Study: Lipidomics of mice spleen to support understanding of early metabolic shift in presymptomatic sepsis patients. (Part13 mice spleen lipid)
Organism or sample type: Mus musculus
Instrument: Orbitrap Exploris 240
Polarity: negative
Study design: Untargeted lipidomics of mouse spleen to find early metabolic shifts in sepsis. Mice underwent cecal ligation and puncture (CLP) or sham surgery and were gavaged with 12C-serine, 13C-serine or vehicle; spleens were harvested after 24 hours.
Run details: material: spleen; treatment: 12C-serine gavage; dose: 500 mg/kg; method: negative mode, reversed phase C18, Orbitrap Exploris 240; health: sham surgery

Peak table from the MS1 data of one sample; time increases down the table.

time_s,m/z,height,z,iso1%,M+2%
127,217.866,2.2e5,-,-,-
127,229.874,1.4e5,-,-,-
127,229.921,1.3e5,-,-,-
127,502.138,1.3e5,-,-,-
127,231.932,1.2e5,-,-,-
127,261.892,1.2e5,-,-,-
127,231.918,9.8e4,-,-,-
128,494.105,5.8e5,1,24,14
128,493.242,3.2e5,1,28,8
128,513.117,2.5e5,-,-,-
128,239.949,1.3e5,-,-,-
128,489.245,1.1e5,-,-,-
128,515.114,1.0e5,-,-,-
128,458.128,3.6e5,1,20,-
128,671.099,3.0e5,1,69,50
128,523.061,2.4e5,1,48,-
128,477.141,2.1e5,1,24,-
128,452.139,2.0e5,-,-,-
128,517.240,1.7e5,-,-,-
129,371.066,7.2e5,1,27,18
129,595.101,4.1e5,1,55,35
129,297.047,1.1e5,-,-,-
130,507.121,4.9e5,1,48,30
130,310.870,1.5e5,-,-,-
130,643.184,1.3e5,-,-,-
130,427.287,9.9e4,-,-,-
130,339.200,7.9e5,1,21,-
130,735.520,4.4e5,1,41,-
130,277.184,4.2e5,1,13,-
130,604.150,4.1e5,1,34,-
130,429.195,3.8e5,1,26,-
130,672.137,3.5e5,1,32,-
130,365.246,3.5e5,1,15,39
130,291.200,3.5e5,1,18,-
130,570.846,2.7e5,-,-,-
130,293.179,2.1e5,1,16,-
130,513.226,1.9e5,1,32,-
130,575.196,1.7e5,1,23,-
130,734.107,1.6e5,1,33,-
130,1358.057,1.6e5,1,86,-
130,787.427,1.5e5,1,50,37
130,802.095,1.3e5,1,37,-
130,375.275,1.3e5,-,-,-
130,378.857,1.2e5,-,-,-
130,353.200,1.2e5,-,-,-
130,734.523,1.1e5,-,-,-
130,997.810,1.1e5,1,64,-
130,1011.407,1.1e5,-,-,-
130,785.426,1.1e5,-,-,-
130,943.420,1.1e5,1,41,-
131,297.153,6.7e5,1,19,5
131,752.510,4.9e5,1,46,15
131,288.936,4.3e5,1,15,20
131,265.148,4.3e5,1,22,-
131,495.221,3.1e5,1,30,-
131,683.504,3.0e5,1,43,-
131,429.266,2.5e5,1,30,-
131,248.900,2.3e5,-,-,-
131,309.174,2.1e5,1,18,-
131,305.216,2.0e5,1,17,-
131,751.514,1.6e5,-,-,-
131,508.876,1.6e5,-,-,-
131,740.124,1.5e5,1,33,-
131,725.493,1.2e5,1,58,-
131,784.426,1.2e5,-,-,-
131,343.994,1.2e5,-,-,-
131,781.426,1.1e5,-,-,-
131,456.862,1.1e5,-,-,-
132,417.244,7.8e5,1,17,7
132,632.817,9.8e4,-,-,-
132,803.397,3.3e5,1,56,67
132,801.400,2.2e5,1,80,-
132,542.179,2.1e5,1,29,-
132,378.918,1.3e5,-,-,-
133,373.045,1.4e5,-,-,-
133,807.392,1.1e5,-,-,-
134,249.978,7.1e5,-,-,-
134,666.005,6.7e5,1,49,37
134,303.233,5.7e5,1,22,-
134,458.128,4.9e5,1,26,-
134,235.926,4.8e5,-,-,-
134,221.025,4.3e5,-,-,-
134,680.057,3.7e5,-,-,-
134,494.160,3.3e5,-,-,-
134,452.139,3.2e5,1,24,-
134,477.141,2.3e5,1,27,58
134,465.207,2.0e5,1,30,-
134,239.949,1.9e5,-,-,-
134,225.897,1.6e5,-,-,-
134,301.023,1.5e5,-,-,-
134,205.988,1.2e5,-,-,-
134,859.345,1.2e5,1,55,-
134,532.151,1.0e5,-,-,-
134,462.168,1.0e5,-,-,-
134,299.026,8.3e5,-,-,-
134,557.059,8.3e5,1,45,62
134,635.075,8.1e5,1,54,25
134,494.105,6.8e5,1,26,12
134,584.078,2.5e5,1,51,34
134,515.114,1.6e5,-,-,-
134,300.026,1.6e5,-,-,-
134,488.116,1.4e5,-,-,-
134,561.055,1.3e5,-,-,-
134,717.104,1.1e5,1,65,63
134,432.161,1.1e5,-,-,-
135,513.117,2.2e5,-,-,-
135,517.241,2.0e5,1,24,-
135,489.246,1.6e5,1,23,-
135,474.103,1.4e5,-,-,-
135,321.904,1.2e5,-,-,-
135,346.018,1.2e5,-,-,-
135,210.950,7.0e5,-,-,-
135,637.049,3.9e5,1,59,40
135,655.976,3.6e5,1,46,57
135,493.242,3.2e5,1,30,9
135,502.138,1.4e5,1,27,68
135,229.874,1.4e5,-,-,-
135,653.105,1.3e5,-,-,-
136,256.955,6.2e5,-,-,-
136,447.064,5.6e5,1,39,28
136,785.092,4.0e5,1,74,-
136,299.002,2.3e5,-,-,-
136,707.076,2.2e5,1,56,84
136,734.095,2.1e5,1,58,58
136,816.022,1.5e5,1,62,45
136,645.948,1.4e5,1,44,95
136,261.892,1.3e5,-,-,-
136,591.119,1.0e5,1,35,42
137,787.065,3.2e5,1,80,51
137,805.993,2.7e5,1,68,76
137,682.035,2.0e5,-,-,-
137,217.866,1.8e5,-,-,-
137,219.845,6.4e5,-,-,-
137,653.080,5.4e5,1,45,33
137,672.005,3.9e5,1,54,77
137,257.819,1.6e5,-,-,-
137,663.973,1.2e5,-,-,-
137,209.834,9.8e4,-,-,-
138,661.979,1.4e5,-,-,-
138,229.920,1.3e5,-,-,-
140,464.314,4.8e5,-,-,-
140,663.998,2.0e5,-,-,-
140,365.884,1.3e5,-,-,-
141,594.014,5.8e5,1,49,-
141,583.986,5.7e5,1,53,-
141,623.955,5.1e5,-,-,-
141,619.016,4.8e5,1,27,-
141,645.072,4.3e5,1,47,-
141,1012.126,3.9e5,1,61,95
141,621.957,3.9e5,1,56,-
141,544.038,3.6e5,-,-,-
141,656.020,2.6e5,-,-,-
141,674.025,2.5e5,-,-,-
141,625.952,2.0e5,-,-,-
141,688.039,1.5e5,-,-,-
141,203.074,5.9e5,-,-,-
141,389.076,5.9e5,-,-,-
141,533.118,5.7e5,-,-,-
141,627.067,4.6e5,1,58,42
141,417.071,4.1e5,-,-,-
141,534.118,3.5e5,1,52,-
141,621.092,2.5e5,-,-,-
141,593.097,2.3e5,-,-,-
141,610.062,2.0e5,1,62,53
141,371.066,1.6e5,-,-,-
141,604.043,1.3e5,-,-,-
141,227.497,1.2e5,-,-,-
141,638.833,1.2e5,-,-,-
142,551.012,3.5e5,-,-,-
142,591.137,3.1e5,1,55,-
142,201.071,2.9e5,-,-,-
142,227.493,2.0e5,-,-,-
142,294.885,1.8e5,-,-,-
142,308.907,1.1e5,-,-,-
143,811.320,6.4e5,1,68,-
143,645.992,5.1e5,1,56,78
143,551.147,1.4e5,-,-,-
143,621.014,1.0e5,-,-,-
143,444.068,1.2e5,-,-,-
144,440.074,4.4e5,-,-,-
144,442.071,3.3e5,-,-,-
144,390.077,1.9e5,-,-,-
144,408.161,1.5e5,-,-,-
144,491.190,1.4e5,-,-,-
145,671.099,8.7e5,1,61,42
145,717.104,4.9e5,1,53,58
145,785.092,3.7e5,1,66,-
145,567.088,1.7e5,-,-,-
145,709.074,1.7e5,-,-,-
145,734.095,1.4e5,-,-,-
145,866.221,1.3e5,-,-,-
145,857.324,1.3e5,-,-,-
145,868.219,1.1e5,-,-,-
145,624.955,1.1e5,-,-,-
145,595.095,4.5e5,1,40,31
145,787.063,4.3e5,1,59,61
145,652.044,2.8e5,1,43,31
145,805.993,2.5e5,1,75,87
145,797.961,2.1e5,1,56,45
145,680.057,2.1e5,1,53,34
145,795.964,1.9e5,1,74,-
145,708.076,1.4e5,-,-,-
145,637.142,1.3e5,-,-,-
145,629.989,1.0e5,1,53,-
146,651.103,7.5e5,1,51,39
146,670.028,4.4e5,1,50,69
146,635.980,3.0e5,1,38,-
146,660.000,2.7e5,1,51,76
146,494.106,1.1e5,-,-,-
146,656.068,1.0e5,-,-,-
147,480.150,1.1e5,-,-,-
147,516.127,1.0e5,-,-,-
147,229.874,1.4e5,-,-,-
149,204.974,1.4e5,-,-,-
150,547.092,2.2e5,1,38,-
150,566.017,1.1e5,1,39,48
151,419.180,1.0e5,1,24,-
154,205.840,3.8e5,-,-,-
154,215.868,2.9e5,-,-,-
154,229.921,1.4e5,-,-,-
154,225.897,1.2e5,-,-,-
154,303.939,1.1e5,1,18,64
156,615.955,1.1e5,1,41,85
156,607.059,2.7e5,1,41,29
158,504.128,2.4e5,1,20,92
158,468.150,2.4e5,1,25,73
158,261.892,1.3e5,-,-,-
158,207.976,1.1e5,-,-,-
161,465.304,5.1e5,1,29,-
161,671.100,1.2e5,1,55,43
168,207.837,4.1e5,-,-,-
168,651.104,3.2e5,1,53,36
168,217.866,2.1e5,-,-,-
168,660.000,1.1e5,1,57,103
168,231.917,9.9e4,-,-,-
168,670.028,2.5e5,1,56,66
168,257.819,1.9e5,-,-,-
168,680.057,1.1e5,1,63,37
169,219.845,6.7e5,-,-,-
170,221.842,4.5e5,-,-,-
170,341.049,2.8e5,-,-,-
170,255.822,1.8e5,-,-,-
170,502.138,1.3e5,1,31,-
173,774.990,3.1e5,1,77,-
174,757.025,7.3e5,-,-,-
174,759.022,4.4e5,-,-,-
174,732.023,3.9e5,-,-,-
174,731.118,2.1e5,-,-,-
174,778.026,1.5e5,-,-,-
174,796.028,5.8e5,1,75,43
174,767.052,2.8e5,1,48,70
174,699.050,2.2e5,-,-,-
175,742.051,6.4e5,1,64,-
175,769.128,5.9e5,1,48,-
175,752.081,5.4e5,1,59,-
175,699.124,5.4e5,1,49,55
175,203.074,4.8e5,-,-,-
175,741.135,4.1e5,-,-,-
175,697.127,4.1e5,1,57,-
175,1270.226,3.5e5,-,-,-
175,822.063,3.3e5,-,-,-
175,813.036,3.2e5,1,60,-
175,1332.209,2.7e5,1,72,-
175,812.034,2.6e5,-,-,-
175,227.494,2.4e5,-,-,-
175,805.059,2.3e5,-,-,-
175,780.027,2.1e5,-,-,-
175,320.886,2.0e5,-,-,-
175,201.071,1.8e5,-,-,-
175,232.764,1.8e5,-,-,-
175,638.834,1.5e5,-,-,-
176,769.995,8.7e5,1,67,-
176,635.150,5.5e5,1,50,30
176,299.044,4.6e5,-,-,-
176,241.057,4.4e5,-,-,-
176,298.047,4.3e5,-,-,-
176,793.110,4.0e5,1,59,50
176,224.028,3.5e5,-,-,-
176,672.149,3.1e5,-,-,-
176,1307.207,2.9e5,-,-,-
176,709.077,2.7e5,-,-,-
176,806.057,2.4e5,-,-,-
176,760.023,2.4e5,1,57,-
176,689.138,2.4e5,1,55,84
176,225.025,2.4e5,-,-,-
176,433.102,1.6e5,-,-,-
176,507.121,1.4e5,-,-,-
176,255.770,1.4e5,-,-,-
176,234.761,1.2e5,-,-,-
176,794.030,7.0e5,1,63,-
176,775.104,6.3e5,1,65,47
176,773.990,6.1e5,-,-,-
176,240.059,5.1e5,-,-,-
176,680.158,2.8e5,-,-,-
176,739.082,2.1e5,1,60,-
176,743.133,1.8e5,-,-,-
176,716.155,1.8e5,-,-,-
177,772.992,5.9e5,-,-,-
177,804.058,4.8e5,-,-,-
177,758.025,4.4e5,-,-,-
177,701.047,2.0e5,-,-,-
177,767.154,1.9e5,-,-,-
177,742.135,1.6e5,-,-,-
178,771.128,1.6e5,-,-,-
178,733.023,2.7e5,-,-,-
179,745.116,2.6e5,1,67,-
179,341.049,1.5e5,-,-,-
180,991.419,3.1e5,1,83,70
180,445.275,3.9e5,1,20,-
180,522.136,2.8e5,1,24,-
180,955.283,1.4e5,1,81,46
180,954.281,1.3e5,-,-,-
180,494.105,1.0e5,-,-,-
180,560.182,1.0e5,-,-,-
181,502.223,6.5e5,1,28,-
181,486.159,3.2e5,1,27,-
181,505.172,3.0e5,1,19,44
181,480.170,1.8e5,1,22,-
181,457.298,1.8e5,1,26,-
181,570.210,1.7e5,1,36,-
181,655.068,1.6e5,1,62,-
181,747.115,1.3e5,1,50,-
181,631.078,1.3e5,1,60,63
181,541.257,1.1e5,-,-,-
182,356.165,1.8e5,-,-,-
182,505.051,1.7e5,1,40,33
182,255.233,1.4e5,-,-,-
182,393.278,1.3e5,-,-,-
182,791.123,9.8e4,1,64,49
182,355.158,3.6e5,-,-,-
182,384.161,3.4e5,1,27,-
182,467.190,2.0e5,1,26,-
182,373.045,2.0e5,1,33,-
182,476.086,1.6e5,1,27,71
182,594.395,1.6e5,1,54,-
182,428.100,1.2e5,-,-,-
182,417.207,1.1e5,-,-,-
183,641.107,3.1e5,1,58,48
183,374.132,2.4e5,1,29,36
183,426.103,2.2e5,-,-,-
184,416.074,8.5e5,1,21,94
184,420.068,2.5e5,1,25,-
184,221.889,1.4e5,-,-,-
184,219.892,1.3e5,-,-,-
185,735.019,3.0e5,-,-,-
186,210.950,4.9e5,-,-,-
186,219.845,4.6e5,-,-,-
186,221.842,3.4e5,-,-,-
186,737.016,3.1e5,1,73,38
186,205.840,2.4e5,-,-,-
186,207.837,2.2e5,-,-,-
186,215.868,2.1e5,-,-,-
186,299.002,1.9e5,-,-,-
186,341.049,1.8e5,-,-,-
186,255.822,1.5e5,-,-,-
186,257.819,1.4e5,-,-,-
186,217.865,1.4e5,-,-,-
186,229.921,1.0e5,-,-,-
186,492.109,1.0e5,-,-,-
186,229.874,9.8e4,-,-,-
186,522.136,4.9e5,1,26,-
186,493.242,3.2e5,1,21,-
186,541.148,1.8e5,-,-,-
186,543.145,1.4e5,-,-,-
186,502.137,1.4e5,-,-,-
186,225.897,1.0e5,-,-,-
187,486.159,3.1e5,-,-,-
187,505.172,1.7e5,-,-,-
187,480.170,1.5e5,-,-,-
188,745.118,5.3e5,1,69,62
188,655.067,3.0e5,1,67,38
188,378.858,1.0e5,-,-,-
189,791.582,8.3e5,1,48,11
189,457.226,7.1e5,1,30,6
189,265.148,6.8e5,1,18,-
189,291.200,5.1e5,1,17,-
189,632.181,5.0e5,1,32,-
189,700.168,4.8e5,1,32,-
189,445.275,4.0e5,1,24,10
189,309.174,4.0e5,1,11,-
189,570.211,3.9e5,1,37,-
189,293.179,3.7e5,1,21,-
189,739.566,3.6e5,1,40,-
189,843.488,3.3e5,1,29,30
189,281.248,3.2e5,-,-,-
189,372.901,3.0e5,-,-,-
189,841.488,2.8e5,1,74,-
189,772.453,2.7e5,1,42,-
189,248.900,2.7e5,-,-,-
189,1470.182,2.5e5,1,63,-
189,781.555,2.4e5,1,55,31
189,790.586,2.3e5,-,-,-
189,807.576,2.3e5,-,-,-
189,603.228,2.2e5,1,21,-
189,768.155,2.2e5,1,35,-
189,508.876,2.1e5,-,-,-
189,1081.903,1.9e5,1,66,-
189,840.488,1.8e5,-,-,-
189,337.205,1.7e5,-,-,-
189,717.105,1.6e5,1,69,56
